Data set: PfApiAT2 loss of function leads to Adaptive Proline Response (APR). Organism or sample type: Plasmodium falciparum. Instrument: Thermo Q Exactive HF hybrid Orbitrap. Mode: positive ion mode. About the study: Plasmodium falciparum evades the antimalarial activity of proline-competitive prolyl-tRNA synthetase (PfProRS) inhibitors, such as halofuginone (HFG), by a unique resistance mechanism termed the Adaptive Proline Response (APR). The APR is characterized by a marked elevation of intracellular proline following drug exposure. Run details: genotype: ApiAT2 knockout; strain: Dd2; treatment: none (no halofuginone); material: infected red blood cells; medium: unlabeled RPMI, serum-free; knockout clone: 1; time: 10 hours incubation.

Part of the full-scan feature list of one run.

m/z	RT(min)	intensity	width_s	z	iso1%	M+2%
753.203	13.96	3.9e5	2	2	98	-
657.869	13.96	3.5e5	3	-	-	-
686.588	13.96	3.1e5	3	-	-	-
796.156	13.96	7.1e5	5	-	-	-
718.427	13.96	5.1e5	6	-	-	-
721.715	13.96	4.9e5	3	-	-	-
794.942	13.96	4.9e5	3	-	-	-
687.910	13.96	4.2e5	2	-	-	-
657.046	13.96	3.3e5	3	-	-	-
758.598	13.97	5.5e5	6	-	-	-
716.999	13.97	4.5e5	2	-	-	-
752.646	13.97	3.2e5	3	-	-	-
685.814	13.97	3.2e5	3	-	-	-
796.208	13.97	8.3e5	1	-	-	-
756.350	13.97	5.9e5	4	-	-	-
756.696	13.97	5.6e5	3	-	-	-
755.798	13.97	5.2e5	3	-	-	-
795.470	13.97	4.9e5	2	-	-	-
687.594	13.97	4.9e5	4	-	-	-
758.298	13.97	4.6e5	2	-	-	-
752.696	13.97	3.3e5	3	-	-	-
797.633	13.97	3.2e5	3	-	-	-
658.654	13.98	1.0e6	2	-	-	-
658.437	13.98	7.9e5	2	-	-	-
798.208	13.98	6.9e5	2	-	-	-
658.872	13.98	5.4e5	2	-	-	-
794.217	13.98	4.9e5	3	-	-	-
722.238	13.98	4.8e5	5	-	-	-
719.284	13.98	4.5e5	7	-	-	-
755.746	13.98	4.1e5	4	-	-	-
792.311	13.98	3.2e5	1	-	-	-
719.851	13.98	3.1e5	2	-	-	-
688.728	13.98	1.7e6	2	-	-	-
688.773	13.98	1.0e6	4	-	-	-
796.314	13.98	8.4e5	5	-	-	-
796.367	13.98	7.7e5	3	-	-	-
792.359	13.98	3.4e5	3	-	-	-
717.806	13.98	3.4e5	2	-	-	-
722.476	13.98	3.0e5	3	-	-	-
794.163	13.98	7.5e5	2	-	-	-
688.865	13.98	6.5e5	2	-	-	-
754.949	13.98	6.3e5	2	-	-	-
753.744	13.98	5.2e5	2	-	-	-
687.640	13.98	4.2e5	2	-	-	-
793.258	13.98	4.1e5	2	-	-	-
719.330	13.98	3.0e5	2	-	-	-
720.426	13.99	8.9e5	1	-	-	-
754.346	13.99	8.5e5	1	-	-	-
794.368	13.99	7.5e5	1	-	-	-
796.102	13.99	7.4e5	2	-	-	-
794.737	13.99	7.1e5	3	-	-	-
756.248	13.99	6.0e5	3	-	-	-
798.471	13.99	4.9e5	3	-	-	-
687.682	13.99	4.9e5	4	-	-	-
689.453	13.99	4.4e5	1	-	-	-
721.668	13.99	4.2e5	3	-	-	-
755.549	13.99	3.9e5	4	-	-	-
756.733	13.99	3.9e5	2	-	-	-
687.867	13.99	3.8e5	4	-	-	-
605.963	13.99	3.6e5	2	-	-	-
754.146	13.99	3.5e5	3	-	-	-
717.713	13.99	3.3e5	3	-	-	-
759.993	13.99	2.9e5	2	-	-	-
722.428	13.99	4.6e5	6	-	-	-
718.664	13.99	3.9e5	2	-	-	-
758.499	14.00	7.6e5	2	-	-	-
799.206	14.00	6.4e5	1	-	-	-
758.649	14.00	5.9e5	2	-	-	-
720.336	14.00	3.1e5	2	-	-	-
799.416	14.00	2.9e5	2	-	-	-
631.251	14.00	5.5e5	3	-	-	-
759.298	14.00	4.5e5	2	-	-	-
793.473	14.00	4.1e5	2	-	-	-
719.045	14.00	3.9e5	2	-	-	-
718.619	14.00	3.8e5	3	-	-	-
688.363	14.01	1.6e6	1	-	-	-
757.751	14.01	4.5e5	3	-	-	-
631.169	14.01	2.9e5	2	-	-	-
755.048	14.01	6.9e5	4	-	-	-
686.407	14.01	5.4e5	2	-	-	-
720.620	14.01	4.8e5	4	3	88	-
687.631	14.01	4.0e5	2	-	-	-
758.148	14.01	3.9e5	4	-	-	-
718.472	14.01	3.6e5	5	-	-	-
214.100	14.01	2.9e5	12	-	-	-
756.496	14.02	8.1e5	2	-	-	-
794.840	14.02	5.2e5	6	-	-	-
795.052	14.02	4.4e5	4	-	-	-
797.682	14.02	4.4e5	3	1	78	-
755.646	14.02	3.2e5	2	-	-	-
755.800	14.02	2.9e5	2	-	-	-
794.685	14.02	3.7e5	1	-	-	-
720.571	14.03	6.4e5	1	-	-	-
718.661	14.03	4.8e5	1	-	-	-
720.666	14.03	4.7e5	2	-	-	-
754.597	14.03	3.8e5	3	-	-	-
717.951	14.03	3.3e5	3	-	-	-
754.144	14.03	3.2e5	3	-	-	-
720.380	14.03	7.6e5	1	-	-	-
798.523	14.03	3.6e5	1	-	-	-
756.000	14.03	3.3e5	2	-	-	-
794.154	14.03	3.3e5	2	-	-	-
793.888	14.04	3.1e5	3	-	-	-
757.800	14.04	5.8e5	1	-	-	-
793.839	14.04	4.3e5	3	-	-	-
756.699	14.04	3.6e5	3	-	-	-
720.715	14.04	3.3e5	7	-	-	-
795.574	14.04	3.2e5	5	-	-	-
757.599	14.05	1.2e6	2	-	-	-
719.331	14.05	4.7e5	2	1	68	-
794.260	14.05	3.7e5	4	-	-	-
722.143	14.05	3.4e5	2	-	-	-
759.247	14.05	3.3e5	6	2	49	-
796.154	14.05	5.1e5	2	-	-	-
798.419	14.05	4.9e5	3	-	-	-
755.243	14.05	4.0e5	3	-	-	-
658.916	14.05	3.9e5	3	-	-	-
793.525	14.05	3.7e5	2	-	-	-
721.762	14.05	3.4e5	2	-	-	-
756.948	14.06	6.4e5	2	-	-	-
720.426	14.06	5.3e5	5	-	-	-
758.299	14.06	4.9e5	5	-	-	-
794.521	14.06	4.4e5	7	-	-	-
793.944	14.06	3.8e5	3	-	-	-
717.762	14.06	3.3e5	5	-	-	-
720.905	14.06	3.5e5	6	-	-	-
796.471	14.07	4.6e5	2	-	-	-
720.473	14.07	4.4e5	3	-	-	-
723.045	14.07	3.1e5	3	-	-	-
719.188	14.07	5.5e5	4	-	-	-
758.600	14.07	4.7e5	2	-	-	-
795.153	14.07	3.6e5	2	-	-	-
794.679	14.07	4.8e5	2	-	-	-
722.191	14.07	4.4e5	7	-	-	-
796.735	14.07	4.3e5	5	-	-	-
719.428	14.07	3.0e5	3	-	-	-
797.420	14.08	1.3e6	2	-	-	-
798.314	14.08	7.2e5	2	-	-	-
755.146	14.08	5.6e5	1	-	-	-
794.316	14.08	4.9e5	5	-	-	-
758.499	14.08	3.8e5	4	-	-	-
797.631	14.08	3.0e5	4	-	-	-
797.473	14.08	8.9e5	2	-	-	-
794.891	14.08	5.5e5	3	-	-	-
756.299	14.08	4.2e5	2	-	-	-
754.346	14.08	3.9e5	2	-	-	-
798.104	14.08	3.8e5	9	1	73	-
689.361	14.08	3.4e5	3	-	-	-
795.475	14.08	3.3e5	3	-	-	-
755.248	14.08	3.2e5	4	-	-	-
754.246	14.08	3.0e5	5	-	-	-
658.828	14.09	4.1e5	1	-	-	-
794.575	14.09	4.1e5	2	-	-	-
793.312	14.09	3.4e5	2	-	-	-
719.521	14.09	3.3e5	1	-	-	-
796.523	14.09	3.2e5	2	-	-	-
756.249	14.09	5.3e5	3	-	-	-
797.579	14.09	5.3e5	1	-	-	-
758.348	14.09	5.0e5	6	-	-	-
722.284	14.09	4.9e5	3	-	-	-
794.047	14.09	3.6e5	3	-	-	-
758.149	14.09	3.4e5	2	-	-	-
758.048	14.09	3.0e5	5	-	-	-
798.157	14.10	4.7e5	2	-	-	-
755.345	14.10	4.5e5	2	-	-	-
794.787	14.10	4.8e5	3	-	-	-
798.367	14.10	4.2e5	2	-	-	-
689.545	14.10	3.8e5	2	-	-	-
631.168	14.10	3.7e5	2	-	-	-
793.205	14.10	3.6e5	2	-	-	-
689.499	14.10	3.2e5	2	-	-	-
687.180	14.10	3.2e5	1	-	-	-
631.252	14.10	3.1e5	4	-	-	-
756.397	14.11	9.0e5	1	-	-	-
794.168	14.11	5.3e5	1	-	-	-
798.050	14.11	4.9e5	2	-	-	-
758.449	14.11	4.4e5	5	-	-	-
688.637	14.11	1.1e6	3	-	-	-
797.526	14.11	5.9e5	3	-	-	-
793.371	14.11	3.4e5	2	-	-	-
687.775	14.11	3.2e5	2	-	-	-
722.048	14.11	3.7e5	3	3	151	-
754.297	14.11	3.7e5	2	-	-	-
688.820	14.12	7.3e5	2	-	-	-
756.448	14.12	4.9e5	3	-	-	-
756.598	14.12	4.2e5	9	-	-	-
658.872	14.12	3.2e5	4	-	-	-
719.135	14.12	3.2e5	2	-	-	-
794.627	14.12	3.1e5	2	-	-	-
757.098	14.13	1.7e6	3	-	-	-
658.697	14.13	5.9e5	1	-	-	-
796.789	14.13	5.5e5	3	-	-	-
757.698	14.13	4.4e5	3	1	64	-
793.943	14.13	3.1e5	2	-	-	-
756.749	14.13	3.0e5	2	-	-	-
722.427	14.13	5.6e5	2	-	-	-
756.498	14.13	4.1e5	4	-	-	-
759.947	14.13	3.5e5	2	-	-	-
796.842	14.14	7.2e5	4	-	-	-
757.649	14.14	5.3e5	2	-	-	-
